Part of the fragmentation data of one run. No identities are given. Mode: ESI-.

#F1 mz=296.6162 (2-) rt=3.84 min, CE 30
**> 30 %** 296.6160
**≤ 5 %** 79.9572; 80.9651; 96.9599; 252.1348; 496.2724; 497.2804; 512.2623

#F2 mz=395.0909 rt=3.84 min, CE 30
**> 30 %** 79.9573; 80.9651
**5–30 %** 313.1142; 349.2009

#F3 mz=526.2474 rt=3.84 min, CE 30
**> 30 %** 526.2457
**≤ 5 %** 113.0242; 152.9954; 193.0348

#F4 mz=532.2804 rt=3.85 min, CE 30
**> 30 %** 532.2802
**≤ 5 %** 285.0396

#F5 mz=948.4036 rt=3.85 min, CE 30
**> 30 %** 530.2776
**≤ 5 %** 531.2808

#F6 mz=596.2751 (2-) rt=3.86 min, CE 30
**> 30 %** 1148.5546; 1149.5580
**5–30 %** 471.7429; 530.2778; 552.7685; 553.2692; 812.4490; 943.4899; 944.4911; 945.5007; 1088.5334; 1089.5294; 1147.5527; 1150.5620

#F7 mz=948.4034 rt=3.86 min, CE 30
**> 30 %** 530.2777; 531.2806
**5–30 %** 532.2794

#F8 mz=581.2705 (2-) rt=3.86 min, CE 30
**> 30 %** 1117.5408; 1118.5436
**5–30 %** 456.2364; 513.2709; 537.2621; 537.7643; 781.4380; 913.4778; 1057.5214; 1058.5237
**≤ 5 %** 124.1751; 914.4879; 1075.5321; 1119.5387

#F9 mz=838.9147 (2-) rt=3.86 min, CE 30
**> 30 %** 530.2780; 1147.5514; 1148.5543
**5–30 %** 531.2812
**≤ 5 %** 1149.5555

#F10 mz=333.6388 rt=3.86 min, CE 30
**> 30 %** 253.0498
**5–30 %** 254.0533

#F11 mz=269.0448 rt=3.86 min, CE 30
**> 30 %** 269.0442
**≤ 5 %** 268.9670; 269.1036; 269.1206

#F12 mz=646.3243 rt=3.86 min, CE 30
**> 30 %** 646.3244
**≤ 5 %** 152.9957

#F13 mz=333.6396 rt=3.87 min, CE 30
**> 30 %** 253.0499
**5–30 %** 254.0534

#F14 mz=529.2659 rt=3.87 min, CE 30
**> 30 %** 529.2654
**5–30 %** 58.9208; 273.0764
**≤ 5 %** 58.9167; 124.0067; 353.0328

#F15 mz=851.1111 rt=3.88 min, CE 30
**> 30 %** 253.0499; 333.0064

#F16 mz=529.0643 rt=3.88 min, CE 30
**> 30 %** 58.9208; 124.0071; 273.0761; 353.0325

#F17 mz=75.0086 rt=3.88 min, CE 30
**> 30 %** 75.0086
**≤ 5 %** 72.9930

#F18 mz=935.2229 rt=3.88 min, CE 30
**> 30 %** 269.0450
**5–30 %** 113.0241; 270.0475; 311.0552; 417.1185; 530.2778; 531.2817

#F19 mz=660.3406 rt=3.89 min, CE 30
**> 30 %** 660.3379
**≤ 5 %** 73.3725

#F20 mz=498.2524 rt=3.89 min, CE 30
**> 30 %** 498.2504
**≤ 5 %** 55.3622

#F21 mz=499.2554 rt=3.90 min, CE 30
**> 30 %** 499.2539
**5–30 %** 498.2518
**≤ 5 %** 499.0609; 499.4498

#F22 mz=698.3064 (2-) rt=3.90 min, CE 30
**> 30 %** 1351.6158; 1352.6152
**5–30 %** 221.0667; 1291.5967; 1353.6027
**≤ 5 %** 150.1850; 179.0558; 1333.5957

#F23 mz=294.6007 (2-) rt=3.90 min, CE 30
**> 30 %** 96.9599; 296.1101; 296.6158; 493.2450; 494.2480
**5–30 %** 98.9559; 492.2411; 495.2514
**≤ 5 %** 79.9572; 80.9651

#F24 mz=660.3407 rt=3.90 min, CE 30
**> 30 %** 152.9948; 171.0054; 434.2415; 570.1981
**5–30 %** 78.9593; 96.9596; 101.0244; 269.0446; 306.9980; 391.6624; 552.7616

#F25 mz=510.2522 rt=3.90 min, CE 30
**> 30 %** 510.2513
**≤ 5 %** 334.2094

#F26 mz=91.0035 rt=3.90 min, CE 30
**> 30 %** 44.9981

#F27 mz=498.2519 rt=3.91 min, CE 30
**> 30 %** 353.1531
**5–30 %** 61.0609; 96.9604; 125.0687

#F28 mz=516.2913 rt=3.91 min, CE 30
**> 30 %** 269.0453

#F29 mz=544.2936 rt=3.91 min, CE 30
**> 30 %** 544.2935
**≤ 5 %** 122.9760

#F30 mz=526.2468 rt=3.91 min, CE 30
**> 30 %** 526.2460
**5–30 %** 124.0071
**≤ 5 %** 122.9755; 152.9956; 193.0349

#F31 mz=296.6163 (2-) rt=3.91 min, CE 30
**> 30 %** 113.0242; 296.6157
**5–30 %** 75.0086; 85.0294; 99.0086; 117.0191; 121.0657; 175.0246
**≤ 5 %** 87.0089; 95.0136; 96.9600; 103.0034; 129.0193; 496.2716

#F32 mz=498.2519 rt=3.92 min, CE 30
**> 30 %** 125.0706; 353.1540
**5–30 %** 79.0185; 80.9653; 112.9679; 134.0803; 172.8682

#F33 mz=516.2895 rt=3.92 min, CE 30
**> 30 %** 516.2816
**5–30 %** 515.2869
**≤ 5 %** 516.0799; 516.1229; 516.4868

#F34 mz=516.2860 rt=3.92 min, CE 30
**> 30 %** 516.2837
**5–30 %** 515.2864
**≤ 5 %** 516.0818; 516.1223; 516.4875

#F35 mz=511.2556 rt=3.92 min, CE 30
**> 30 %** 511.2546
**5–30 %** 56.9196
**≤ 5 %** 124.0073

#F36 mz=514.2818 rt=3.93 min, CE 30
**> 30 %** 514.2820
**≤ 5 %** 514.0795; 514.4421; 514.4822

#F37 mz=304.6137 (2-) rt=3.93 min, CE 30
**> 30 %** 304.6138
**5–30 %** 80.9651
**≤ 5 %** 66.1168; 79.9576; 96.9601; 125.5648; 137.3355; 223.1339; 227.3066; 253.1036; 320.0578; 511.2505; 512.2664; 513.2736

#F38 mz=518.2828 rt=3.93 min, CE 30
**> 30 %** 517.2864; 518.2864
**≤ 5 %** 518.0810; 518.4923

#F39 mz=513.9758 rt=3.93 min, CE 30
**> 30 %** 57.1436

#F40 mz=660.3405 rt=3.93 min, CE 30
**> 30 %** 570.2026
**5–30 %** 73.9114; 78.9590; 152.9955; 171.0063; 235.9551; 514.2811; 554.1707; 568.1851; 571.2022; 591.5594; 644.1699
**≤ 5 %** 367.8914; 634.0309

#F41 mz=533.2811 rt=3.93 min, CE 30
**> 30 %** 533.2772
**≤ 5 %** 122.9756; 124.9711; 145.0980

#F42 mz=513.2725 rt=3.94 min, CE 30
**> 30 %** 513.2713
**≤ 5 %** 56.9165; 56.9198; 57.0312; 124.0069; 177.9406; 227.2887

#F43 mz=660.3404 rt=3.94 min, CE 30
**> 30 %** 660.3404
**≤ 5 %** 152.9953; 171.0064; 570.1993

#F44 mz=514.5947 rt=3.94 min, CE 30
**> 30 %** 514.2826
**≤ 5 %** 514.0804; 514.4425; 514.4839

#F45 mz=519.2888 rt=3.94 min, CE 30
**> 30 %** 519.2888
**≤ 5 %** 269.0461; 271.0608; 473.1083

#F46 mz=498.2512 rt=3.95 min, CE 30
**> 30 %** 498.2516
**≤ 5 %** 55.3623

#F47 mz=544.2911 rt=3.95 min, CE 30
**> 30 %** 544.2935
**≤ 5 %** 60.4783

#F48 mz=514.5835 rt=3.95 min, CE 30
**> 30 %** 514.2827
**≤ 5 %** 514.0809; 514.4429; 514.4833

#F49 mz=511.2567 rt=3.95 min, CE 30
**> 30 %** 511.2547
**≤ 5 %** 56.9196; 124.0069; 493.2483

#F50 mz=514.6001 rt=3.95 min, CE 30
**> 30 %** 514.2825
**≤ 5 %** 514.0803; 514.1258; 514.4431; 514.4835

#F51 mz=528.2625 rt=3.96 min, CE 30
**> 30 %** 528.2617
**≤ 5 %** 528.0521; 528.0942; 528.4294; 528.4717

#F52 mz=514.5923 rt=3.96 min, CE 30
**> 30 %** 514.2825
**≤ 5 %** 514.0806; 514.4430; 514.4832

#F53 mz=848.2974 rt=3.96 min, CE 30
**> 30 %** 253.0499; 333.0066; 514.2831
**5–30 %** 515.2867

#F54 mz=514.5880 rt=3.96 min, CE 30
**> 30 %** 514.2825
**≤ 5 %** 514.0811; 514.4431; 514.4838

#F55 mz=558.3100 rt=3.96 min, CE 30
**> 30 %** 558.3090
**≤ 5 %** 62.0355

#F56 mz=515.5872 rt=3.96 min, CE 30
**> 30 %** 515.2859
**≤ 5 %** 514.2852; 515.0865; 515.4888

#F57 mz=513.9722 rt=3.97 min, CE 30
**> 30 %** 57.1436

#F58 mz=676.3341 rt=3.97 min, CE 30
**> 30 %** 676.3344
**≤ 5 %** 676.0333; 676.0930; 676.6407

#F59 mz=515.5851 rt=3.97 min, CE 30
**> 30 %** 515.2860
**≤ 5 %** 514.2820; 515.0864; 515.4871

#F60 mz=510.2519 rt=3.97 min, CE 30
**> 30 %** 510.2511
**≤ 5 %** 510.0489; 510.4068; 510.4510

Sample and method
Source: Mus musculus
Acquired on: Thermo Orbitrap Exploris 120
This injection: treatment: sodium fluoride (gavage); material: ileal contents; time: 8 weeks; dose: 24 mg/kg; strain: C57BL/6J; extract: 80% methanol-water
Dataset: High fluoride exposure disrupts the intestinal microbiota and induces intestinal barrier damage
